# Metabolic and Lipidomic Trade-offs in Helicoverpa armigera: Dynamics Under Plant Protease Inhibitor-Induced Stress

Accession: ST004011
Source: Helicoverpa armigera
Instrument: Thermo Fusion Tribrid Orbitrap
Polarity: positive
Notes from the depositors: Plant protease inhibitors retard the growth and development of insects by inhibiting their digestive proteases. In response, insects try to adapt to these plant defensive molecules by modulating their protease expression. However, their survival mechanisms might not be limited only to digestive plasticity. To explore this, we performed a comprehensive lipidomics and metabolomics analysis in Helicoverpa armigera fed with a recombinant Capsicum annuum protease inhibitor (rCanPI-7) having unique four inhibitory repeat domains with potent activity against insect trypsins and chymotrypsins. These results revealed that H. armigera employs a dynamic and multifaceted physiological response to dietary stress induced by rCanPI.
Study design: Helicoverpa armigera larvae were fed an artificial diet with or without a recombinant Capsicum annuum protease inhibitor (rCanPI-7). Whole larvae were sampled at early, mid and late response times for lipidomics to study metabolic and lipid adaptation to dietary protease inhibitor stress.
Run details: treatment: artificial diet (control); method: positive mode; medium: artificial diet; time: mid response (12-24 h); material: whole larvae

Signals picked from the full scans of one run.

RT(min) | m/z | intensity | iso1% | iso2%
2.75 | 590.423 | 1.0e5 | 31 | -
2.75 | 525.249 | 9.9e4 | - | -
2.75 | 555.289 | 7.2e4 | - | -
2.75 | 365.264 | 6.9e4 | - | -
2.75 | 467.298 | 5.8e4 | - | -
2.75 | 568.259 | 5.7e4 | - | -
2.75 | 1051.589 | 5.7e4 | - | -
2.75 | 275.275 | 5.3e4 | - | -
2.75 | 322.272 | 5.3e4 | - | -
2.75 | 275.199 | 5.2e4 | - | -
2.75 | 330.295 | 4.3e4 | - | -
2.75 | 385.176 | 4.2e4 | - | -
2.75 | 330.308 | 3.9e4 | - | -
2.75 | 418.350 | 3.6e4 | - | -
2.75 | 814.267 | 3.6e4 | - | -
2.75 | 642.400 | 3.5e4 | - | -
2.78 | 838.552 | 3.9e5 | 53 | -
2.78 | 816.622 | 2.0e5 | 53 | -
2.78 | 632.451 | 1.5e5 | 35 | -
2.78 | 547.355 | 1.0e5 | - | -
2.78 | 397.303 | 8.5e4 | - | -
2.78 | 1058.645 | 7.9e4 | - | -
2.78 | 425.212 | 6.4e4 | - | -
2.78 | 412.339 | 5.4e4 | - | -
2.78 | 303.307 | 5.1e4 | - | -
2.78 | 522.317 | 3.5e4 | - | -
2.81 | 509.276 | 5.5e5 | - | -
2.81 | 506.417 | 5.0e5 | 40 | -
2.81 | 531.331 | 4.9e5 | 36 | 22
2.81 | 518.337 | 1.6e5 | 32 | -
2.81 | 355.366 | 1.1e5 | - | -
2.81 | 860.534 | 1.1e5 | 46 | -
2.81 | 316.282 | 8.8e4 | - | -
2.81 | 540.320 | 7.8e4 | - | -
2.81 | 860.659 | 4.3e4 | - | -
2.81 | 784.580 | 4.3e4 | - | -
2.81 | 397.290 | 3.8e4 | - | -
2.84 | 546.397 | 1.0e5 | 29 | -
2.84 | 805.509 | 9.7e4 | 44 | -
2.84 | 319.222 | 7.5e4 | - | -
